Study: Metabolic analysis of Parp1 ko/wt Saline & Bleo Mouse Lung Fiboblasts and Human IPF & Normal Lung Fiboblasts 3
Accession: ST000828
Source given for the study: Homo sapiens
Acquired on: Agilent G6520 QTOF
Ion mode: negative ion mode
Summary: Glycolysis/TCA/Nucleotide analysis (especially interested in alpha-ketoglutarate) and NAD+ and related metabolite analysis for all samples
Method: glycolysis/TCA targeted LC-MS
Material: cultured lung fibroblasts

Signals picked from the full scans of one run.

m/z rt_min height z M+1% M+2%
306.853 21.75 1.0e3 - - -
168.912 21.79 2.1e3 - - -
982.292 21.82 7.9e2 - - -
155.947 21.85 1.2e3 - - -
248.971 21.87 1.5e3 - - -
285.098 21.89 8.6e2 - - -
173.957 21.94 1.8e3 - - -
270.874 21.94 1.2e3 - - -
194.941 21.94 1.1e3 - - -
292.891 21.94 8.3e2 - - -
233.923 21.94 8.2e2 - - -
230.913 21.99 1.3e3 - - -
543.942 22.00 9.1e2 - - -
505.986 22.02 1.9e3 1 21 -
157.122 22.02 1.5e3 - - -
983.998 22.02 8.8e2 - - -
212.911 22.02 8.4e2 - - -
344.801 22.02 8.2e2 - - -
285.100 22.04 1.1e3 - - -
310.791 22.07 7.9e2 - - -
152.938 22.10 1.1e3 - - -
112.895 22.12 1.0e3 - - -
192.901 22.14 1.7e3 - - -
968.003 22.14 9.9e2 - - -
827.986 22.14 9.2e2 - - -
92.928 22.14 8.8e2 - - -
236.860 22.19 9.5e2 - - -
285.101 22.20 1.3e3 - - -
330.901 22.20 1.1e3 - - -
857.973 22.24 1.0e3 - - -
155.944 22.24 8.8e2 - - -
325.020 22.25 1.1e3 - - -
292.894 22.25 8.6e2 - - -
112.896 22.29 9.4e2 - - -
193.052 22.30 9.4e2 - - -
229.010 22.32 1.1e3 - - -
210.915 22.34 2.8e3 - - -
114.926 22.35 1.1e3 - - -
286.837 22.35 9.5e2 - - -
959.994 22.39 1.7e3 - - -
128.035 22.39 9.2e2 - - -
299.001 22.39 8.3e2 - - -
270.877 22.40 1.3e3 - - -
188.902 22.42 1.1e3 - - -
156.944 22.44 8.4e2 - - -
241.217 22.49 9.4e2 - - -
236.861 22.49 8.6e2 - - -
248.882 22.50 1.5e3 - - -
339.025 22.50 7.8e2 - - -
270.877 22.54 1.4e3 - - -
248.880 22.55 1.3e3 - - -
330.902 22.57 1.1e3 - - -
336.896 22.57 7.8e2 - - -
258.918 22.59 1.4e3 - - -
156.944 22.60 8.3e2 - - -
155.944 22.62 1.0e3 - - -
310.897 22.64 9.3e2 - - -
210.920 22.65 2.8e3 - - -
157.122 22.65 1.5e3 - - -
325.017 22.67 1.3e3 - - -
256.236 22.67 1.1e3 - - -
487.281 22.67 8.5e2 - - -
248.882 22.69 1.4e3 - - -
233.924 22.69 1.2e3 - - -
308.858 22.69 9.3e2 - - -
249.036 22.70 2.0e3 - - -
194.941 22.70 8.1e2 - - -
325.017 22.74 1.0e3 - - -
170.908 22.74 9.3e2 - - -
292.894 22.75 1.0e3 - - -
336.899 22.75 8.8e2 - - -
261.057 22.79 1.4e3 - - -
270.929 22.87 1.7e3 - - -
248.971 22.87 1.5e3 - - -
206.868 22.87 8.5e2 - - -
248.881 22.89 1.5e3 - - -
116.967 22.89 1.2e3 - - -
284.845 22.89 1.1e3 - - -
755.982 22.92 9.6e2 - - -
286.840 22.95 9.7e2 - - -
114.924 22.97 1.1e3 - - -
256.236 22.99 1.2e3 - - -
168.912 23.00 1.3e3 - - -
119.134 23.02 1.1e3 - - -
306.855 23.02 9.8e2 - - -
193.051 23.02 9.7e2 - - -
194.943 23.02 8.9e2 - - -
827.978 23.02 8.5e2 - - -
281.246 23.02 8.2e2 - - -
330.909 23.04 1.2e3 - - -
249.036 23.05 1.9e3 - - -
155.946 23.05 1.2e3 - - -
270.879 23.10 1.4e3 - - -
171.102 23.10 8.1e2 - - -
605.993 23.12 9.8e2 - - -
248.973 23.14 1.1e3 - - -
248.041 23.17 7.9e2 - - -
288.907 23.19 1.9e3 - - -
157.123 23.19 1.2e3 - - -
959.996 23.20 2.4e3 1 23 -
